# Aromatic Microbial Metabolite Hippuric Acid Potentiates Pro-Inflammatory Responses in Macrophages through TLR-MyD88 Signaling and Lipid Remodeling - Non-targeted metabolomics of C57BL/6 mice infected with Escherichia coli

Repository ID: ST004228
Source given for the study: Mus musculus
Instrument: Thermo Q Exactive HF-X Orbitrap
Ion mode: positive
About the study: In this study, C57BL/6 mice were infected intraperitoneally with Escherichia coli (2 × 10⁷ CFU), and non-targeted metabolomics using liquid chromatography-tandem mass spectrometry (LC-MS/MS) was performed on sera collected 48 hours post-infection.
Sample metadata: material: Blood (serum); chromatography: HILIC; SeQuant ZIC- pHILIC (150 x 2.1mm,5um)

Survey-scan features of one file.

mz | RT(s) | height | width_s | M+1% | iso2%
176.976 | 807 | 4.3e5 | 81 | - | -
176.968 | 807 | 4.3e5 | 24 | - | -
277.200 | 807 | 2.1e5 | 351 | - | -
141.128 | 807 | 1.2e5 | 24 | - | -
194.003 | 809 | 2.0e5 | 27 | - | -
110.105 | 809 | 1.3e5 | 29 | - | -
58.065 | 809 | 1.3e5 | 71 | - | -
212.090 | 811 | 7.5e5 | 19 | - | -
611.186 | 811 | 1.2e5 | 61 | - | -
226.181 | 811 | 1.2e5 | 46 | - | -
193.144 | 813 | 1.1e5 | 71 | - | -
60.081 | 814 | 1.4e5 | 107 | - | -
114.089 | 814 | 1.4e5 | 25 | - | -
125.060 | 814 | 1.3e5 | 201 | - | -
246.134 | 814 | 1.1e5 | 78 | - | -
164.137 | 814 | 1.1e5 | 21 | - | -
217.108 | 815 | 4.7e6 | 8 | - | -
331.092 | 815 | 1.4e5 | 15 | - | -
204.160 | 815 | 1.3e5 | 16 | - | -
155.127 | 817 | 4.5e6 | 14 | - | -
137.104 | 817 | 1.2e6 | 12 | - | -
103.087 | 817 | 1.3e5 | 43 | - | -
158.961 | 818 | 9.4e5 | 119 | - | -
90.095 | 818 | 8.5e5 | 14 | - | -
507.056 | 818 | 2.7e5 | 14 | - | -
154.124 | 818 | 1.8e5 | 11 | - | -
183.138 | 818 | 1.7e5 | 184 | - | -
408.856 | 818 | 1.5e5 | 82 | - | -
95.997 | 818 | 1.4e5 | 27 | - | -
200.165 | 818 | 1.4e5 | 149 | - | -
207.175 | 818 | 1.4e5 | 59 | - | -
246.170 | 818 | 1.2e5 | 194 | - | -
377.948 | 818 | 1.2e5 | 61 | - | -
124.097 | 820 | 2.7e6 | 9 | - | -
83.086 | 820 | 1.6e5 | 281 | - | -
105.070 | 820 | 1.4e5 | 17 | - | -
212.078 | 820 | 1.3e5 | 69 | - | -
102.066 | 820 | 1.2e5 | 73 | - | -
212.090 | 821 | 7.7e5 | 32 | - | -
97.101 | 821 | 1.5e5 | 46 | - | -
